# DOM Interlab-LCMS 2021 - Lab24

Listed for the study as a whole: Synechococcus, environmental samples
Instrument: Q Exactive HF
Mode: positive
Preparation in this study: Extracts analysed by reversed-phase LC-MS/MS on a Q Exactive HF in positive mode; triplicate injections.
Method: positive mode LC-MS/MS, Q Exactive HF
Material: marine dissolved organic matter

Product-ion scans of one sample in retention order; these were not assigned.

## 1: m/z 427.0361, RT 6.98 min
212.0559, 2 | 213.0874, 2 | 216.8371, 2 | 239.1031, 2 | 241.1183, 2 | 244.0829, 2 | 269.1134, 39 | 271.1289, 18 | 283.1289, 2 | 285.1079, 3 | 299.1238, 6 | 300.1317, 2 | 409.1242, 2 | 409.1616, 2 | 427.0363, 100

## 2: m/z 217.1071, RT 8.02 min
55.0545, 6 | 69.0700, 30 | 83.0491, 9 | 89.0598, 15 | 97.0648, 4 | 99.0442, 5 | 101.0598, 9 | 111.0441, 38 | 111.1169, 43 | 125.0599, 5 | 127.0754, 6 | 129.0547, 23 | 129.0699, 4 | 129.1274, 6 | 139.0755, 5 | 143.0858, 5 | 144.0809, 11 | 153.0547, 4 | 153.0910, 4 | 155.0704, 78 | 157.0495, 5 | 157.1014, 4 | 171.0655, 5 | 171.0802, 5 | 171.1169, 4 | 173.0810, 90 | 181.0858, 5 | 189.0913, 7 | 199.0546, 5 | 199.0967, 16 | 217.1071, 100

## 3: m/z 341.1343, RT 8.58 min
161.0961, 33 | 173.0964, 37 | 175.0753, 35 | 177.0917, 41 | 189.0913, 66 | 191.0706, 31 | 203.0707, 43 | 203.1074, 45 | 205.0861, 36 | 207.1022, 48 | 215.1071, 56 | 217.0866, 61 | 221.0810, 33 | 231.0654, 33 | 231.1017, 76 | 233.0811, 33 | 233.1179, 38 | 235.0974, 38 | 245.0808, 38 | 249.0757, 51 | 249.1115, 54 | 259.0967, 69 | 263.0900, 47 | 277.0708, 47 | 277.1061, 91 | 287.0916, 39 | 295.0802, 44 | 295.1152, 68 | 305.0652, 32 | 305.1014, 100 | 309.1107, 38 | 323.0777, 61 | 323.1120, 97 | 323.1266, 63 | 323.1602, 37 | 324.1089, 56

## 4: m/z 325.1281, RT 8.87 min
163.0747, 28 | 173.0954, 32 | 175.0745, 31 | 177.0903, 30 | 187.0744, 31 | 189.0913, 45 | 191.0704, 44 | 191.1057, 34 | 201.0909, 50 | 203.1058, 32 | 205.0862, 41 | 215.0701, 40 | 215.1069, 62 | 217.0860, 43 | 217.1212, 34 | 219.0641, 37 | 219.1017, 44 | 233.0815, 57 | 233.1161, 47 | 243.1021, 45 | 247.0953, 55 | 251.1380, 32 | 261.0754, 47 | 261.1114, 100 | 265.1174, 34 | 279.0858, 76 | 279.1194, 45 | 279.1342, 35 | 280.1182, 43 | 289.1048, 88 | 293.1130, 89 | 307.0785, 64 | 307.1149, 93 | 307.1287, 88 | 308.1125, 83 | 310.1508, 30

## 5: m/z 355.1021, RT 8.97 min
91.0574, 98 | 161.0963, 31 | 173.0963, 32 | 175.0753, 37 | 177.0910, 31 | 189.0912, 50 | 191.1070, 33 | 201.0908, 39 | 203.0704, 43 | 203.1063, 40 | 205.0862, 33 | 217.0864, 43 | 221.0810, 33 | 231.0655, 41 | 231.1014, 56 | 245.0810, 55 | 245.1174, 44 | 247.0964, 44 | 259.0961, 41 | 263.0910, 59 | 273.0756, 43 | 273.1121, 78 | 277.0704, 31 | 285.0099, 100 | 291.0862, 93 | 291.1223, 75 | 301.1064, 53 | 309.0955, 92 | 309.1331, 38 | 319.0811, 62 | 319.1157, 76 | 337.0904, 100 | 337.1273, 50 | 337.1418, 53 | 338.1246, 40 | 355.0995, 72

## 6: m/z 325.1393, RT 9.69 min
145.1015, 14 | 159.0805, 17 | 161.0962, 17 | 173.0963, 30 | 175.0754, 14 | 177.0909, 19 | 187.0757, 18 | 187.1121, 13 | 189.0912, 17 | 191.0706, 14 | 191.1068, 16 | 201.0909, 23 | 205.0863, 22 | 215.1073, 21 | 217.0861, 13 | 217.1224, 15 | 219.0654, 14 | 219.1017, 28 | 233.0811, 22 | 233.1174, 25 | 243.1018, 26 | 247.0965, 24 | 261.0760, 21 | 261.1119, 43 | 262.1075, 15 | 265.1191, 16 | 279.0860, 32 | 279.1204, 28 | 279.1357, 14 | 289.1060, 38 | 293.1138, 33 | 307.0809, 40 | 307.1170, 37 | 307.1310, 35 | 308.1134, 34 | 325.1436, 100

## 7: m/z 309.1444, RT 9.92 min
131.0857, 6 | 147.0806, 6 | 159.1167, 6 | 161.0960, 7 | 173.0961, 7 | 175.0754, 10 | 175.1117, 7 | 177.0909, 6 | 185.0961, 6 | 187.0753, 6 | 189.0912, 13 | 191.1068, 7 | 199.1119, 7 | 201.0908, 6 | 203.0706, 10 | 203.1070, 12 | 217.0863, 15 | 217.1224, 9 | 219.1012, 7 | 231.1017, 7 | 235.0963, 8 | 245.0811, 13 | 245.1168, 15 | 246.1120, 6 | 263.0909, 17 | 263.1276, 9 | 263.1414, 12 | 264.1230, 9 | 267.1345, 11 | 273.1107, 11 | 277.1183, 13 | 291.0862, 14 | 291.1206, 11 | 291.1341, 29 | 292.1183, 12 | 309.1468, 100

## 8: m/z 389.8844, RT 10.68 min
245.9538, 85 | 372.8582, 100 | 389.8847, 8

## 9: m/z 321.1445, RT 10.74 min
108.0444, 14 | 122.0602, 7 | 138.0552, 10 | 140.0707, 25 | 145.1013, 4 | 150.0552, 12 | 157.1012, 5 | 159.1169, 4 | 173.0965, 6 | 182.0814, 54 | 185.0961, 6 | 187.0754, 6 | 187.1119, 6 | 189.0911, 6 | 201.0915, 10 | 203.1065, 6 | 213.0913, 5 | 215.0703, 6 | 215.1071, 8 | 217.0859, 5 | 229.0860, 8 | 229.1223, 9 | 231.1017, 5 | 243.1016, 6 | 247.0965, 7 | 257.0802, 7 | 257.1167, 12 | 261.1250, 9 | 275.0897, 11 | 275.1264, 12 | 289.1190, 15 | 303.0859, 8 | 303.1212, 8 | 303.1349, 13 | 304.1179, 4 | 321.1467, 100

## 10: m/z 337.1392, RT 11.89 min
157.1014, 7 | 159.0804, 8 | 159.1170, 8 | 171.1166, 7 | 173.0962, 9 | 185.0962, 9 | 187.1123, 8 | 189.0913, 10 | 199.1118, 7 | 201.0909, 7 | 203.1067, 13 | 213.0913, 11 | 215.1069, 8 | 217.0865, 9 | 217.1228, 8 | 227.1069, 9 | 229.1224, 8 | 231.1020, 15 | 245.0812, 7 | 245.1173, 12 | 245.1293, 15 | 255.1021, 7 | 259.0961, 12 | 273.1119, 21 | 273.1482, 9 | 277.1042, 8 | 277.1223, 7 | 291.1230, 19 | 291.1366, 8 | 301.1059, 10 | 301.1429, 11 | 305.1162, 14 | 319.1177, 22 | 319.1318, 12 | 319.1550, 12 | 337.1429, 100

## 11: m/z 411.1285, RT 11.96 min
199.1116, 34 | 201.0909, 33 | 215.1068, 32 | 227.1073, 35 | 229.0865, 32 | 231.1019, 37 | 241.1223, 33 | 243.1013, 33 | 255.1015, 31 | 259.0968, 36 | 269.1178, 41 | 273.1125, 50 | 287.0909, 45 | 287.1280, 48 | 301.1067, 56 | 301.1451, 37 | 305.1003, 42 | 315.0861, 36 | 315.1222, 49 | 319.1164, 32 | 329.1027, 34 | 329.1381, 73 | 333.0959, 55 | 333.1317, 48 | 343.1171, 31 | 347.1118, 84 | 347.1478, 83 | 357.1316, 39 | 361.0897, 33 | 365.1222, 77 | 375.1079, 57 | 375.1433, 89 | 379.1517, 32 | 393.1182, 100 | 393.1550, 79 | 411.1264, 60

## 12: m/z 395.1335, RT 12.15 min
173.0963, 31 | 199.1116, 29 | 201.0909, 34 | 213.0911, 32 | 215.1066, 42 | 227.1068, 31 | 229.0863, 29 | 229.1223, 41 | 241.1226, 28 | 243.1013, 34 | 243.1373, 32 | 245.1172, 28 | 257.1167, 38 | 271.0967, 44 | 271.1332, 44 | 285.1115, 55 | 285.1487, 31 | 289.1063, 49 | 299.0908, 41 | 299.1277, 44 | 303.1219, 50 | 313.1069, 32 | 313.1435, 45 | 317.1002, 47 | 317.1351, 33 | 331.1166, 88 | 331.1530, 52 | 335.1098, 41 | 349.1276, 100 | 359.1122, 59 | 359.1482, 53 | 363.1174, 39 | 363.1563, 49 | 377.1242, 92 | 377.1608, 74 | 395.1366, 67

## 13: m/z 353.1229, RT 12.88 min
187.1120, 35 | 189.0912, 41 | 201.0910, 56 | 203.1068, 45 | 205.0862, 37 | 215.1068, 43 | 217.1225, 31 | 219.1018, 40 | 229.0865, 40 | 229.1226, 50 | 231.1020, 35 | 233.0812, 42 | 233.1174, 36 | 243.1013, 39 | 243.1383, 45 | 247.0967, 63 | 247.1333, 32 | 257.0807, 34 | 257.1170, 36 | 261.1121, 57 | 261.1486, 30 | 271.1329, 52 | 275.0915, 69 | 275.1271, 46 | 289.1068, 70 | 289.1436, 88 | 293.1015, 52 | 303.0865, 33 | 303.1221, 31 | 307.1172, 66 | 307.1530, 54 | 317.1026, 40 | 317.1384, 76 | 335.1123, 93 | 335.1474, 100 | 353.1198, 89

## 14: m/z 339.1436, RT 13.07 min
159.0806, 23 | 171.1171, 21 | 173.0961, 34 | 175.1119, 21 | 177.0911, 27 | 187.1117, 28 | 189.0910, 21 | 191.1064, 31 | 201.0910, 27 | 203.1065, 22 | 205.0860, 29 | 205.1222, 23 | 215.1069, 47 | 219.1015, 31 | 229.0859, 20 | 229.1225, 31 | 231.1382, 26 | 233.0816, 24 | 233.1173, 47 | 243.1017, 35 | 247.0966, 35 | 247.1332, 38 | 257.1181, 27 | 261.1120, 62 | 275.1278, 67 | 279.1226, 46 | 289.1065, 33 | 293.1018, 23 | 293.1380, 68 | 303.1226, 44 | 303.1587, 23 | 307.1146, 31 | 321.0984, 28 | 321.1327, 100 | 321.1663, 20 | 339.1396, 69

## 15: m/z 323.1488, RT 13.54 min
59.0494, 22 | 145.1013, 22 | 157.1014, 20 | 161.0961, 21 | 171.1170, 25 | 173.0963, 21 | 175.0755, 24 | 175.1118, 23 | 177.0912, 20 | 189.0911, 32 | 199.1119, 26 | 203.0706, 26 | 203.1066, 32 | 217.0863, 36 | 217.1225, 48 | 227.1067, 27 | 231.1021, 33 | 231.1381, 37 | 235.0967, 19 | 241.1224, 21 | 245.0809, 32 | 245.1175, 42 | 249.1123, 27 | 259.0959, 19 | 259.1331, 59 | 263.0916, 35 | 263.1278, 35 | 273.1117, 19 | 277.1072, 40 | 277.1435, 62 | 287.1279, 42 | 291.1226, 19 | 305.1017, 26 | 305.1380, 84 | 305.1735, 24 | 323.1456, 100

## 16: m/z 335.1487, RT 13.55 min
157.1013, 16 | 159.0805, 15 | 171.1169, 16 | 173.0963, 18 | 187.0754, 15 | 187.1118, 20 | 197.0965, 13 | 201.0914, 17 | 201.1275, 20 | 203.1068, 14 | 211.1120, 23 | 215.1069, 30 | 219.1017, 12 | 227.1430, 14 | 229.0865, 19 | 229.1226, 37 | 233.1175, 15 | 243.1015, 22 | 243.1380, 30 | 247.1327, 14 | 253.1221, 16 | 257.0807, 17 | 257.1171, 30 | 261.1120, 21 | 261.1480, 14 | 271.1329, 41 | 275.0909, 16 | 275.1268, 28 | 289.1071, 27 | 289.1434, 62 | 299.1281, 27 | 299.1641, 15 | 317.1002, 22 | 317.1377, 69 | 317.1729, 21 | 335.1458, 100

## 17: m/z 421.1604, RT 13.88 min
178.0502, 6 | 241.1219, 7 | 251.0815, 16 | 255.1015, 7 | 269.0935, 9 | 269.1167, 9 | 283.0966, 8 | 283.1333, 9 | 287.1280, 6 | 293.0923, 7 | 297.1102, 9 | 297.1490, 10 | 301.1072, 6 | 301.1439, 8 | 311.1024, 13 | 315.1219, 10 | 315.1594, 7 | 325.1190, 98 | 325.1425, 7 | 327.1351, 11 | 329.1379, 8 | 339.1595, 10 | 341.1146, 10 | 343.1302, 100 | 343.1539, 10 | 357.1336, 9 | 357.1672, 16 | 361.1259, 10 | 371.1260, 9 | 375.1434, 17 | 375.1811, 9 | 385.1405, 54 | 385.1654, 11 | 389.1251, 8 | 403.1486, 80 | 403.1765, 15

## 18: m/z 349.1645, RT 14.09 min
157.1015, 15 | 171.1171, 18 | 173.0963, 18 | 185.0960, 17 | 187.1120, 16 | 189.0911, 15 | 197.0961, 17 | 197.1326, 15 | 199.1120, 16 | 201.0911, 22 | 211.1123, 19 | 215.1069, 27 | 225.1275, 20 | 229.0861, 21 | 229.1226, 23 | 243.1018, 26 | 243.1381, 28 | 257.1173, 29 | 257.1534, 25 | 261.1124, 19 | 271.0965, 24 | 271.1326, 31 | 275.1274, 20 | 285.1118, 22 | 285.1486, 47 | 289.1055, 28 | 289.1431, 26 | 303.1232, 39 | 303.1592, 58 | 313.1432, 31 | 317.1022, 15 | 317.1387, 15 | 331.1174, 35 | 331.1537, 74 | 331.1885, 16 | 349.1627, 100

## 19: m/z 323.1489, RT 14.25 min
157.1012, 28 | 159.1170, 22 | 161.0961, 20 | 171.1167, 25 | 173.0963, 20 | 173.1327, 20 | 175.0757, 25 | 175.1119, 23 | 177.0912, 24 | 189.0913, 31 | 189.1275, 21 | 199.1117, 26 | 203.0706, 25 | 203.1065, 38 | 213.0916, 19 | 217.0862, 34 | 217.1225, 51 | 227.1067, 24 | 231.1022, 35 | 231.1380, 43 | 235.0955, 20 | 241.1220, 19 | 245.0814, 22 | 245.1175, 65 | 249.1127, 23 | 259.1333, 58 | 263.0916, 30 | 263.1277, 44 | 273.1118, 28 | 277.1079, 29 | 277.1436, 59 | 287.1277, 44 | 291.1217, 32 | 305.1383, 93 | 305.1753, 34 | 323.1470, 100

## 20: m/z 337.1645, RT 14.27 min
145.1015, 29 | 159.1169, 30 | 161.0962, 24 | 171.1168, 32 | 173.0963, 24 | 175.0754, 24 | 185.0962, 28 | 187.1119, 29 | 189.0912, 38 | 199.1117, 25 | 203.1066, 42 | 213.0910, 30 | 213.1276, 27 | 217.0863, 34 | 217.1227, 40 | 231.1017, 53 | 231.1379, 44 | 245.0813, 26 | 245.1175, 49 | 245.1539, 34 | 255.1379, 29 | 259.0968, 52 | 259.1329, 48 | 263.1279, 27 | 273.1124, 44 | 273.1487, 62 | 277.1065, 51 | 277.1430, 42 | 287.1279, 25 | 291.1225, 53 | 291.1594, 56 | 301.1435, 50 | 305.0994, 35 | 319.1180, 45 | 319.1537, 100 | 337.1616, 96

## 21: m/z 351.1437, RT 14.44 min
145.1013, 20 | 157.1013, 20 | 187.1119, 23 | 199.1118, 24 | 201.1277, 20 | 203.1068, 32 | 213.0909, 26 | 215.1068, 20 | 217.0864, 23 | 217.1226, 31 | 227.1066, 33 | 229.1225, 23 | 231.1019, 39 | 231.1379, 21 | 241.1218, 21 | 245.1173, 48 | 245.1539, 20 | 255.1017, 21 | 259.0965, 23 | 259.1329, 35 | 259.1694, 21 | 273.1123, 49 | 273.1488, 27 | 277.1434, 23 | 287.1280, 44 | 287.1647, 37 | 291.1223, 46 | 301.1068, 22 | 305.1383, 64 | 305.1740, 27 | 315.1232, 33 | 315.1594, 31 | 319.1164, 32 | 333.1333, 64 | 333.1694, 64 | 351.1419, 100

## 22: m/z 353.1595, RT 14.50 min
157.1013, 33 | 159.1169, 29 | 173.0963, 38 | 187.0755, 30 | 187.1121, 34 | 189.0911, 33 | 201.0910, 35 | 201.1277, 31 | 203.1070, 31 | 205.0862, 35 | 215.0707, 28 | 215.1069, 54 | 219.1017, 35 | 229.1225, 58 | 233.1177, 44 | 243.1023, 34 | 247.0969, 35 | 247.1333, 48 | 257.1176, 51 | 261.1124, 53 | 261.1488, 31 | 271.1332, 35 | 275.0918, 39 | 275.1279, 86 | 279.1226, 29 | 289.1437, 74 | 293.1023, 31 | 293.1382, 56 | 303.1230, 46 | 307.1542, 70 | 317.1387, 51 | 321.1323, 46 | 335.1127, 28 | 335.1487, 100 | 335.1841, 29 | 353.1575, 84

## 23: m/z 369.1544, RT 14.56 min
173.0964, 32 | 185.0963, 35 | 187.1119, 38 | 189.0910, 40 | 203.0705, 30 | 203.1067, 36 | 213.0915, 37 | 215.1066, 30 | 217.0860, 41 | 217.1224, 47 | 219.1021, 35 | 231.1019, 79 | 231.1384, 33 | 235.0968, 30 | 245.1174, 65 | 249.1122, 48 | 259.0966, 59 | 259.1331, 34 | 263.1282, 57 | 273.1123, 69 | 273.1487, 30 | 277.1076, 53 | 277.1435, 37 | 287.1281, 30 | 291.1227, 100 | 301.1071, 32 | 305.1377, 62 | 309.1323, 52 | 319.1175, 70 | 323.1474, 52 | 333.1333, 35 | 333.1699, 35 | 337.1280, 86 | 351.1430, 87 | 351.1801, 35 | 369.1511, 56

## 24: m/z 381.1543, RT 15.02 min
157.1010, 33 | 173.0960, 39 | 189.0909, 41 | 201.0912, 49 | 203.1068, 34 | 215.1066, 61 | 217.1229, 34 | 229.0862, 35 | 229.1223, 48 | 233.1177, 36 | 243.1021, 63 | 243.1383, 41 | 257.1173, 50 | 261.1127, 41 | 271.0969, 41 | 271.1328, 42 | 275.1279, 62 | 285.1119, 60 | 285.1489, 48 | 289.1068, 46 | 289.1435, 54 | 303.1228, 100 | 303.1597, 66 | 317.1385, 43 | 317.1746, 47 | 321.1324, 60 | 321.1686, 34 | 331.1179, 49 | 331.1535, 40 | 335.1480, 59 | 345.1348, 36 | 345.1700, 57 | 349.1278, 61 | 363.1437, 86 | 363.1807, 79 | 381.1520, 94

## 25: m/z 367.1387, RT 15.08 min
201.0912, 47 | 201.1277, 38 | 205.1224, 35 | 215.1069, 41 | 217.1227, 34 | 219.1019, 34 | 229.0865, 47 | 229.1225, 54 | 233.1174, 33 | 243.1021, 37 | 243.1382, 45 | 247.0972, 41 | 247.1334, 46 | 257.1172, 38 | 261.1129, 51 | 261.1486, 37 | 271.0970, 30 | 271.1334, 53 | 275.0917, 39 | 275.1279, 64 | 289.1069, 69 | 289.1438, 80 | 299.1282, 30 | 303.1235, 37 | 303.1595, 60 | 307.1166, 41 | 307.1531, 43 | 317.1384, 67 | 321.1331, 49 | 321.1688, 45 | 331.1541, 51 | 335.1126, 50 | 335.1479, 50 | 349.1278, 55 | 349.1640, 100 | 367.1353, 66

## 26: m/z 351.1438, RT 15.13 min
159.1169, 23 | 173.0963, 24 | 185.0963, 25 | 187.1116, 23 | 189.0911, 24 | 199.1115, 25 | 203.1068, 32 | 213.0911, 30 | 215.1068, 23 | 217.1224, 37 | 227.1068, 29 | 227.1430, 21 | 231.1017, 33 | 231.1383, 27 | 245.1173, 44 | 245.1540, 27 | 255.1018, 22 | 259.0963, 30 | 259.1334, 33 | 259.1697, 21 | 273.1124, 49 | 273.1487, 40 | 277.1437, 21 | 287.1284, 36 | 287.1642, 37 | 291.1224, 51 | 291.1592, 28 | 301.1065, 27 | 305.1383, 53 | 305.1745, 44 | 315.1589, 36 | 319.1179, 33 | 319.1536, 25 | 333.1334, 56 | 333.1695, 72 | 351.1418, 100

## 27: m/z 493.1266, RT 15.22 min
79.0542, 10 | 85.0648, 16 | 89.0419, 15 | 91.0542, 14 | 93.0699, 18 | 105.0699, 22 | 107.0855, 12 | 117.0698, 14 | 119.0856, 19 | 129.0698, 14 | 131.0857, 21 | 133.0681, 14 | 133.1011, 13 | 143.0858, 22 | 145.1011, 14 | 157.1012, 13 | 169.1012, 14 | 171.1166, 14 | 173.0962, 9 | 173.1324, 9 | 183.1166, 12 | 211.1481, 12 | 217.1224, 9 | 369.1699, 9 | 383.1485, 10 | 397.1638, 12 | 401.1586, 13 | 415.1384, 12 | 415.1741, 10 | 429.1899, 10 | 443.1686, 15 | 457.1855, 15 | 461.1812, 12 | 475.1939, 20 | 475.2336, 9 | 493.1260, 100

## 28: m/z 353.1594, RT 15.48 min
159.1170, 32 | 173.0962, 46 | 175.1120, 32 | 177.0911, 33 | 187.1116, 40 | 191.1068, 33 | 201.0911, 38 | 201.1275, 36 | 205.1226, 34 | 215.1068, 63 | 219.1021, 35 | 219.1382, 34 | 229.0864, 33 | 229.1226, 64 | 233.0816, 33 | 233.1175, 61 | 243.1019, 51 | 247.1333, 52 | 257.1174, 54 | 261.1127, 52 | 261.1489, 37 | 275.1282, 96 | 275.1647, 34 | 279.1227, 32 | 289.1068, 32 | 289.1440, 54 | 289.1808, 32 | 293.1381, 73 | 303.1223, 56 | 307.1533, 60 | 317.1387, 44 | 317.1743, 37 | 321.1326, 57 | 335.1483, 85 | 335.1849, 48 | 353.1576, 100

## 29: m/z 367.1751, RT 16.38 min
173.0960, 45 | 177.0912, 35 | 187.1119, 38 | 191.1068, 36 | 201.0909, 39 | 201.1277, 44 | 203.1068, 37 | 205.1224, 41 | 215.1070, 44 | 229.0865, 41 | 229.1225, 84 | 233.1179, 36 | 243.1013, 38 | 243.1377, 45 | 247.1330, 61 | 257.1173, 38 | 261.1125, 36 | 261.1494, 52 | 271.1332, 63 | 275.0920, 37 | 275.1283, 61 | 289.1072, 38 | 289.1437, 100 | 289.1797, 41 | 293.1383, 41 | 303.1591, 36 | 307.1170, 46 | 307.1534, 71 | 317.1384, 64 | 321.1687, 66 | 331.1539, 38 | 335.1130, 41 | 335.1485, 68 | 349.1635, 80 | 349.2002, 37 | 367.1732, 79

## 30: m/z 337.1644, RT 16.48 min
151.0754, 15 | 159.1169, 12 | 171.1170, 12 | 175.1118, 9 | 185.0960, 9 | 185.1324, 9 | 187.1482, 10 | 189.0911, 10 | 189.1270, 11 | 199.1121, 14 | 203.1067, 14 | 213.1277, 14 | 217.0864, 11 | 217.1227, 23 | 227.1063, 11 | 231.1019, 14 | 231.1379, 21 | 235.1329, 37 | 241.1221, 15 | 245.1175, 20 | 245.1535, 16 | 259.0973, 10 | 259.1330, 29 | 273.1489, 16 | 277.1071, 13 | 277.1436, 21 | 287.1276, 17 | 287.1642, 9 | 291.1585, 22 | 291.1954, 10 | 301.1433, 10 | 305.1380, 26 | 305.1748, 10 | 319.1540, 32 | 319.1893, 13 | 337.1627, 100

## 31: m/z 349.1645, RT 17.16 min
133.1011, 20 | 171.1169, 20 | 183.1168, 25 | 187.1118, 22 | 197.1327, 23 | 199.1483, 20 | 201.0913, 23 | 201.1278, 23 | 203.1066, 21 | 211.1120, 30 | 215.1070, 30 | 215.1427, 21 | 217.1229, 22 | 225.1277, 26 | 229.1227, 44 | 243.1381, 37 | 257.1172, 30 | 257.1535, 25 | 271.1328, 55 | 271.1695, 27 | 275.1276, 22 | 285.1493, 28 | 285.1848, 22 | 289.1432, 51 | 289.1800, 20 | 299.1290, 23 | 299.1638, 23 | 303.1592, 39 | 303.1954, 27 | 313.1431, 20 | 313.1798, 28 | 317.1378, 51 | 317.1718, 25 | 331.1544, 59 | 331.1902, 58 | 349.1626, 100

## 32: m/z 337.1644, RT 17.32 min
107.0856, 19 | 145.1015, 23 | 157.1016, 23 | 171.1171, 25 | 173.1329, 25 | 175.1123, 21 | 179.1071, 21 | 185.0963, 20 | 185.1329, 24 | 189.0913, 20 | 199.1121, 27 | 203.1067, 30 | 213.1279, 20 | 217.1222, 46 | 217.1709, 25 | 231.1023, 28 | 231.1383, 40 | 241.1229, 27 | 245.1176, 41 | 245.1537, 31 | 259.1335, 55 | 259.1700, 30 | 263.1284, 20 | 273.1488, 26 | 273.1855, 23 | 277.1443, 50 | 277.1803, 21 | 287.1284, 35 | 287.1652, 34 | 291.1591, 33 | 291.1959, 25 | 301.1814, 28 | 305.1379, 43 | 319.1548, 55 | 319.1901, 58 | 337.1623, 100

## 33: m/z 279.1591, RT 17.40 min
57.0702, 4 | 145.1012, 4 | 149.0235, 100 | 159.1168, 4 | 163.0755, 10 | 173.1325, 6 | 191.1071, 4 | 201.1275, 18 | 205.0863, 5 | 219.1017, 6 | 219.1380, 11 | 229.1225, 9 | 233.1539, 6 | 247.0966, 4 | 247.1330, 26 | 261.1489, 9 | 279.1575, 67

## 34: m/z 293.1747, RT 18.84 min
95.0856, 7 | 101.0598, 13 | 107.0854, 6 | 109.1009, 5 | 119.0854, 6 | 121.1011, 7 | 123.0803, 8 | 145.1010, 7 | 159.0805, 7 | 159.1168, 9 | 163.0752, 7 | 163.1115, 6 | 165.0911, 6 | 173.0966, 11 | 173.1326, 13 | 177.0909, 6 | 187.1484, 9 | 191.1064, 7 | 197.1324, 6 | 201.1271, 9 | 205.1221, 8 | 215.1068, 6 | 215.1433, 19 | 217.9395, 8 | 219.1016, 7 | 219.1379, 10 | 233.1184, 10 | 233.1538, 33 | 243.1389, 14 | 247.1700, 14 | 261.1115, 6 | 261.1487, 63 | 275.1275, 5 | 275.1648, 18 | 275.2003, 12 | 293.1732, 100

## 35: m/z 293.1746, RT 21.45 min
71.0855, 6 | 85.1013, 7 | 91.0539, 5 | 95.0856, 12 | 97.0648, 5 | 101.0597, 17 | 105.0701, 5 | 107.0857, 5 | 109.1012, 9 | 123.1168, 6 | 135.1167, 7 | 145.1015, 6 | 147.1168, 8 | 149.0234, 100 | 149.1324, 7 | 159.1171, 7 | 163.1118, 8 | 173.1327, 7 | 177.1274, 7 | 187.1477, 6 | 191.1071, 5 | 201.1631, 5 | 215.1425, 6 | 215.1792, 6 | 216.9921, 18 | 219.1379, 6 | 219.1750, 5 | 233.1536, 10 | 233.1897, 11 | 243.1735, 6 | 261.1479, 9 | 261.1846, 17 | 263.9908, 5 | 275.1625, 6 | 275.2008, 11 | 293.1725, 60

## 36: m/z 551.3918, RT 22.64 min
115.9393, 17 | 150.9204, 17 | 216.9233, 80 | 279.1933, 74 | 295.1880, 100 | 304.1726, 37 | 471.4074, 16 | 517.9815, 20

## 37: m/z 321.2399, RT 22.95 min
54.0189, 6 | 72.0203, 5 | 73.8999, 7 | 73.9563, 6 | 80.8882, 6 | 107.9700, 6 | 147.1169, 6 | 279.1591, 8 | 289.2160, 14 | 304.1594, 8 | 304.1762, 10 | 321.2405, 100

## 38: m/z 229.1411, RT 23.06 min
81.0699, 7 | 83.0855, 4 | 85.0647, 7 | 95.0854, 14 | 109.1011, 11 | 121.1011, 6 | 133.1009, 4 | 135.1166, 5 | 151.1481, 8 | 161.1327, 6 | 169.1582, 5 | 215.1274, 5 | 215.1644, 15 | 229.1414, 100

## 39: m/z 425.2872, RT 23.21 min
58.8953, 6 | 125.9676, 6 | 168.9537, 6 | 190.2356, 7 | 379.2805, 39 | 425.2878, 100

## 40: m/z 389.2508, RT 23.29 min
187.8010, 3 | 216.1203, 15 | 275.8183, 4 | 304.1703, 6 | 389.2515, 100
